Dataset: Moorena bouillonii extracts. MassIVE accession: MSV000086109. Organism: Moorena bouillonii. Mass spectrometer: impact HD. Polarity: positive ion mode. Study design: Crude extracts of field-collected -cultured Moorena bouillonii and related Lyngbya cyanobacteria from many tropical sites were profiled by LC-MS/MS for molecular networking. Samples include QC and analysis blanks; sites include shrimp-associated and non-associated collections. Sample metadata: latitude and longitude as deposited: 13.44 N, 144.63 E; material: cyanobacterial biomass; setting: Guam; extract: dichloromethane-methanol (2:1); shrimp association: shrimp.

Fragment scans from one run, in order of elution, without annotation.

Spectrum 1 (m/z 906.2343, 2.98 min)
426.086:7
804.237:27
805.243:24
806.239:72
807.239:45
808.239:17
842.217:12
843.214:17
844.213:14
864.262:11
865.264:19
866.261:47
867.260:41
868.261:16
902.236:53
903.238:100
904.235:89
906.232:12

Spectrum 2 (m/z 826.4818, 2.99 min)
114.064:10
116.044:18
142.062:45
199.126:25
229.139:18
270.193:32
331.138:10
359.134:30
383.283:100
384.287:23
444.190:70
445.194:18
468.338:12
513.276:8
557.277:36
558.279:13
598.331:8
826.480:22

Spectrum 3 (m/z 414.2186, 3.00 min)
86.066:6
116.043:4
121.037:3
126.012:8
168.027:5
169.035:13
170.039:3
182.044:21
222.078:12
331.137:5
360.228:28
361.232:7
396.206:100
397.209:28
398.204:38
399.208:6
414.219:6

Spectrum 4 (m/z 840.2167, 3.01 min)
140.083:7
156.079:7
213.142:6
270.191:4
359.131:7
397.300:6
403.123:6
424.090:5
448.185:14
575.289:7
760.250:4
804.239:100
805.242:42
806.238:44
807.241:15
836.457:7
837.468:4
840.216:46

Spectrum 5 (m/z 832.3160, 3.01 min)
116.042:12
140.082:23
142.062:18
199.125:14
270.194:17
359.134:11
383.284:35
384.288:28
385.288:11
392.144:11
445.195:20
446.190:27
559.278:16
772.293:62
773.291:23
774.294:12
829.488:11
832.314:100

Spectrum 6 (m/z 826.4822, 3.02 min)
114.064:10
116.044:17
142.062:44
182.043:9
199.126:43
229.138:19
270.193:35
331.138:11
359.134:34
383.284:100
384.287:23
444.190:63
445.194:19
468.340:17
557.278:40
558.279:16
598.330:8
826.482:24

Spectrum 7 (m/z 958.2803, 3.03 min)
424.088:2
633.106:2
651.383:3
653.138:3
862.282:30
863.287:15
864.280:14
865.275:5
898.261:12
899.260:7
900.257:10
901.257:4
920.286:3
922.301:36
923.309:15
924.301:15
925.307:6
958.282:100

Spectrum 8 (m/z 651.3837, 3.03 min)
224.148:11
246.134:2
265.092:3
269.085:3
279.109:2
297.120:6
377.234:2
379.165:14
380.170:3
396.192:2
411.193:33
412.198:8
506.270:6
538.296:12
539.299:3
619.356:8
620.358:4
651.383:100

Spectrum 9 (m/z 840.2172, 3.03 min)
116.044:6
140.083:6
156.080:8
270.193:11
359.135:10
397.297:7
403.125:6
424.088:6
442.176:7
448.186:8
460.188:7
804.238:100
805.243:38
806.237:41
807.238:10
836.467:10
837.465:11
840.218:48

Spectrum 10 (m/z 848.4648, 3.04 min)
156.079:2
224.148:1
270.193:1
448.184:2
449.187:2
469.305:1
470.169:1
575.290:1
579.261:4
580.267:2
694.326:12
695.328:5
696.329:2
807.236:1
808.238:1
845.495:1
846.448:1
848.464:100

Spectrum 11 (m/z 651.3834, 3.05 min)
224.149:10
246.132:2
265.092:3
269.087:2
279.109:3
297.120:8
377.236:2
379.165:13
380.170:3
411.193:37
412.196:7
506.270:6
507.275:2
538.297:11
539.301:3
619.357:10
620.361:3
651.384:100

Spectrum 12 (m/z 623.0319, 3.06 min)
289.932:5
331.945:11
351.952:7
373.956:4
393.964:18
413.971:11
415.967:11
455.984:16
457.979:5
475.990:19
477.985:32
478.983:4
540.004:86
541.007:9
558.015:27
623.031:100

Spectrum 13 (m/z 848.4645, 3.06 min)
156.080:1
224.149:1
448.184:1
449.187:1
470.165:1
579.258:4
580.263:1
694.326:16
695.329:5
696.331:2
697.332:1
845.490:1
848.464:100

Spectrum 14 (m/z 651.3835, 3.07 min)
224.149:12
246.132:3
265.092:4
269.087:3
279.108:3
297.119:8
377.233:2
379.165:18
380.170:4
411.193:44
412.197:10
506.270:8
507.273:3
538.297:12
539.300:3
619.357:10
620.360:3
651.382:100

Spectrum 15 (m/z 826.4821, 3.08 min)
116.044:10
128.081:10
156.080:18
171.128:11
199.126:100
200.129:11
270.193:21
331.137:9
359.134:25
383.283:24
397.299:12
430.174:24
444.190:16
468.338:20
513.276:10
557.277:38
558.280:14
826.481:17

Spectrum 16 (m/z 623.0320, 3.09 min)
289.931:5
331.944:8
351.951:5
393.964:16
413.970:12
415.967:10
455.982:14
457.979:5
475.990:16
477.986:30
540.004:79
541.007:10
558.015:26
623.031:100

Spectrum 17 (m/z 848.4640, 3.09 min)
156.079:1
224.147:1
448.188:1
470.173:1
579.262:4
580.266:1
597.275:1
651.385:1
694.326:16
695.328:6
696.331:2
845.487:1
846.484:1
848.464:100

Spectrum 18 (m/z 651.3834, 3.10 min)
224.148:13
246.133:3
265.091:4
269.086:3
279.108:4
297.120:8
377.234:2
379.166:18
380.170:3
411.193:46
412.197:9
506.270:7
507.271:2
538.297:13
539.300:3
619.357:9
620.360:3
651.383:100

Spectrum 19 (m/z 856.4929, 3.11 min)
116.044:8
121.038:13
156.080:15
183.129:17
199.126:10
211.127:39
229.139:10
243.156:12
270.193:23
359.134:12
397.299:100
398.303:24
430.175:8
442.174:30
460.185:14
569.278:24
570.281:10
838.481:12

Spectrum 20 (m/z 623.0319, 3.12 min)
289.931:6
331.945:9
351.952:8
353.949:4
393.964:19
395.960:4
413.972:11
415.966:11
455.982:15
457.978:6
475.990:17
477.985:30
478.984:4
540.003:86
541.007:10
558.015:28
623.031:100

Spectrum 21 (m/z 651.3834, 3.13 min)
224.149:13
225.151:2
246.133:3
265.092:4
269.087:4
279.108:3
297.120:8
379.166:18
380.169:4
411.193:47
412.197:10
506.270:7
507.274:2
538.297:12
539.299:4
619.357:9
620.361:3
651.383:100

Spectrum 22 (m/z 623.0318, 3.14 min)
224.149:4
289.932:5
331.944:9
351.951:6
353.948:3
393.964:17
413.971:10
415.967:12
455.983:16
457.980:5
475.990:18
477.985:29
540.004:84
541.007:9
558.016:28
623.032:100

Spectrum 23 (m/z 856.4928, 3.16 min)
121.038:13
156.079:15
183.130:16
199.126:11
211.127:40
229.139:10
243.156:15
270.193:27
359.134:11
397.299:100
398.302:26
430.173:9
442.174:33
443.177:8
460.185:14
569.277:24
838.481:13
856.490:9

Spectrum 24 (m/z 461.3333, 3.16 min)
136.051:44
137.054:5
139.087:4
153.079:12
168.081:100
169.084:10
185.109:62
186.112:6
318.230:4
321.207:20
322.210:5
325.238:33
326.243:7
390.190:9
392.186:11
404.203:4
406.204:4
459.325:19

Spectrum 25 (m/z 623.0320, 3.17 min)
289.932:5
290.916:4
331.944:10
351.951:7
353.947:4
373.957:4
393.964:17
413.971:11
415.967:11
455.984:16
457.977:5
475.990:17
477.985:31
540.004:82
541.006:9
558.015:26
623.032:100

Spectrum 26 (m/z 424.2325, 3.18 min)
88.045:5
102.062:4
120.075:18
320.248:21
321.252:4
334.265:6
356.227:100
357.230:23
358.224:29
359.227:4
370.243:33
371.246:8
372.241:8
388.254:7
392.204:12
394.202:7
406.221:4
424.232:4

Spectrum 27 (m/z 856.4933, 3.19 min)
116.044:8
121.039:12
156.079:17
183.129:17
199.126:12
211.127:38
229.138:9
243.155:12
270.193:26
359.135:13
397.300:100
398.303:24
442.174:30
460.186:13
569.277:22
570.282:8
838.483:13
856.490:9

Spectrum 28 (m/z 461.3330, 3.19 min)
136.051:46
137.055:4
153.079:14
168.081:100
169.085:11
185.109:65
186.113:9
321.207:17
322.211:4
325.238:43
326.243:9
392.185:3
459.327:7

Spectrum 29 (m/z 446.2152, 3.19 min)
136.051:3
168.080:5
185.109:4
374.259:76
375.262:16
394.190:12
410.237:100
411.240:21
412.234:30
413.238:3
430.168:5

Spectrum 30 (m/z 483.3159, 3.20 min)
283.251:2
284.255:1
334.264:1
343.190:9
344.192:2
345.202:1
347.222:12
348.224:2
372.242:1
392.173:2
412.159:1
428.151:3
430.154:2
464.133:1
466.130:1
481.300:4
483.316:100

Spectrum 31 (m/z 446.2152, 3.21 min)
374.259:70
375.263:14
394.190:8
410.237:100
411.241:20
412.235:30
413.237:3

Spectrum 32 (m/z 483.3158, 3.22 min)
182.044:1
283.252:3
343.190:12
344.192:3
345.203:1
347.221:12
348.225:2
392.173:4
393.177:2
394.172:1
428.152:11
429.153:2
430.151:8
431.151:2
464.128:2
466.127:3
481.300:5
483.316:100

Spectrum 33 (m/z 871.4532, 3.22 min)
374.259:11
410.237:100
411.241:24
412.235:31
413.238:6
446.214:21
447.218:5
448.212:13

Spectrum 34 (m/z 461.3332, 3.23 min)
136.051:52
137.055:5
139.088:4
153.080:11
168.081:100
169.084:12
185.109:58
186.112:5
321.207:23
322.213:4
325.238:28
326.240:6

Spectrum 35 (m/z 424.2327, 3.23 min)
88.045:5
102.063:4
120.076:16
320.249:15
334.264:5
356.227:100
357.230:23
358.225:28
359.228:4
370.243:32
371.247:8
372.241:9
388.255:6
392.205:9
394.202:6
406.221:4
424.232:3

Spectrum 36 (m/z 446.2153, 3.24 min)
374.259:66
375.262:14
394.191:13
410.237:100
411.240:23
412.234:30
413.236:4
430.167:3

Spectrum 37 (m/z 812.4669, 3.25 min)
100.083:12
116.044:34
182.044:12
256.176:40
270.194:22
331.138:23
359.134:53
360.136:12
416.159:9
430.174:9
444.190:100
445.192:29
543.261:30
544.265:11
557.277:24
558.280:8
697.397:8
812.465:19

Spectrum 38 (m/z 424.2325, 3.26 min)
88.045:4
102.062:4
120.075:15
320.248:12
334.265:4
356.227:100
357.230:22
358.225:27
359.228:4
370.243:33
371.247:8
372.241:9
388.254:6
392.205:10
394.202:7
406.221:4
424.232:4

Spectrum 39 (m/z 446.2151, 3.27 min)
374.259:65
375.263:12
394.191:8
410.237:100
411.240:23
412.235:30
413.238:4

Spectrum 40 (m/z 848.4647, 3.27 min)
120.075:2
356.227:5
370.244:1
388.255:4
392.205:11
393.210:2
394.202:6
406.221:5
408.219:3
424.233:13
425.236:3
426.230:8
427.234:1
593.277:7
594.279:3
708.343:6
709.344:3
848.464:100

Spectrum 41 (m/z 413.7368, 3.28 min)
100.083:100
101.086:7
116.044:41
121.039:23
123.091:18
126.996:9
150.069:7
154.046:9
182.044:49
201.105:12
243.156:10
256.177:33
331.138:32
332.141:7
341.234:11
359.134:20
383.283:27
412.201:9

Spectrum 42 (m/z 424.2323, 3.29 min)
88.045:4
102.062:4
120.075:16
320.249:12
334.265:4
356.227:100
357.230:23
358.225:28
359.227:4
370.243:33
371.247:8
372.241:9
388.254:6
392.205:10
394.202:6
406.221:4
424.233:3

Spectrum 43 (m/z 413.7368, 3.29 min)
100.083:100
101.086:7
116.044:40
121.038:22
123.091:19
126.996:10
150.068:7
154.046:8
182.044:50
201.105:14
243.156:12
256.176:33
331.138:34
332.141:8
341.233:11
359.135:20
383.283:28
412.202:13

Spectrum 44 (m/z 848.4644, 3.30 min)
356.228:1
388.254:1
392.206:2
394.203:1
406.222:1
410.234:1
412.160:1
424.233:2
426.229:1
444.191:1
484.184:1
593.277:8
594.279:2
595.279:1
708.341:6
709.346:2
710.348:1
848.464:100

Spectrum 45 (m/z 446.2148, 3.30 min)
374.260:68
375.263:15
394.190:27
395.193:5
396.188:3
410.237:100
411.241:22
412.235:31
413.239:4
430.167:11
432.165:4

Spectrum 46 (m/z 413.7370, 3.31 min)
100.083:100
101.086:8
116.044:46
121.038:22
123.090:21
126.995:9
150.069:8
154.047:8
182.044:53
201.105:12
243.156:15
256.177:34
331.138:37
332.141:8
341.234:12
359.134:24
383.283:32
412.202:9

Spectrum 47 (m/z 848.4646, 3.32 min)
359.134:1
412.162:1
444.189:1
466.174:1
484.187:1
537.253:1
593.277:7
594.281:2
595.280:1
708.342:6
709.345:3
710.345:1
848.464:100

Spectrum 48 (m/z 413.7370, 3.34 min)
100.083:100
116.044:49
121.039:24
123.090:21
126.996:10
141.104:7
150.069:8
154.046:8
182.044:48
201.105:13
243.155:12
256.177:31
331.137:36
332.141:8
341.234:10
359.135:19
383.283:27
412.201:12

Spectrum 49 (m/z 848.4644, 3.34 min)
412.161:1
444.191:1
466.172:1
484.184:1
537.249:1
593.276:8
594.279:2
595.281:1
708.343:6
709.344:2
710.345:1
848.465:100

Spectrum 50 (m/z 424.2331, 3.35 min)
102.062:7
120.075:26
138.029:7
320.249:7
356.226:100
357.232:20
358.226:25
370.243:38
371.243:7
372.240:8
388.254:14
392.204:17
393.209:7
394.200:14
405.267:12
406.223:7
408.215:8
424.232:8

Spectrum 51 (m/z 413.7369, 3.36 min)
100.083:100
101.086:8
116.044:44
121.038:24
123.091:22
126.995:10
150.068:8
154.046:9
182.043:50
201.105:12
243.155:11
256.177:29
331.138:30
332.141:8
341.234:10
359.134:17
383.283:19
412.203:21

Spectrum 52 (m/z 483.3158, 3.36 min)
345.206:20
346.208:4
428.151:1
481.299:2
483.316:100

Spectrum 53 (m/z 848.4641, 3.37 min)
156.082:1
224.148:2
412.160:1
444.189:1
462.201:2
463.204:1
483.315:4
484.182:1
484.319:1
593.277:8
594.282:3
694.323:2
708.343:6
709.345:2
710.343:1
845.493:1
846.332:1
848.464:100

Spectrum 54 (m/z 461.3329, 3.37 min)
136.051:52
137.055:4
153.080:14
168.081:100
169.084:10
185.109:69
186.112:9
291.195:3
323.223:60
324.226:13

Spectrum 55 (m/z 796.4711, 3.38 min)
100.084:18
116.043:27
128.082:32
156.079:86
199.126:91
213.142:30
256.176:60
329.122:34
383.284:100
384.286:28
414.178:66
415.183:18
481.250:14
483.318:22
541.282:38
542.286:16
794.455:15
796.469:27

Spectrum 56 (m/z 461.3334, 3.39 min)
136.051:55
137.054:5
153.080:14
168.081:100
169.084:10
185.109:64
186.112:7
323.223:53
324.226:12

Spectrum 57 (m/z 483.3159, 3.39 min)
345.206:20
346.209:4
347.211:1
481.300:2
483.316:100

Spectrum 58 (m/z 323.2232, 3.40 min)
93.040:3
108.054:5
136.051:88
137.054:7
153.080:7
168.081:100
169.084:10
185.109:18

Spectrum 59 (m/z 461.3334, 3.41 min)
136.051:51
137.055:5
153.080:14
168.081:100
169.084:10
185.109:60
186.112:7
323.223:47
324.226:10

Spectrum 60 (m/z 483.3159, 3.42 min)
343.190:1
345.206:21
346.209:4
408.223:1
428.151:1
481.300:4
483.316:100
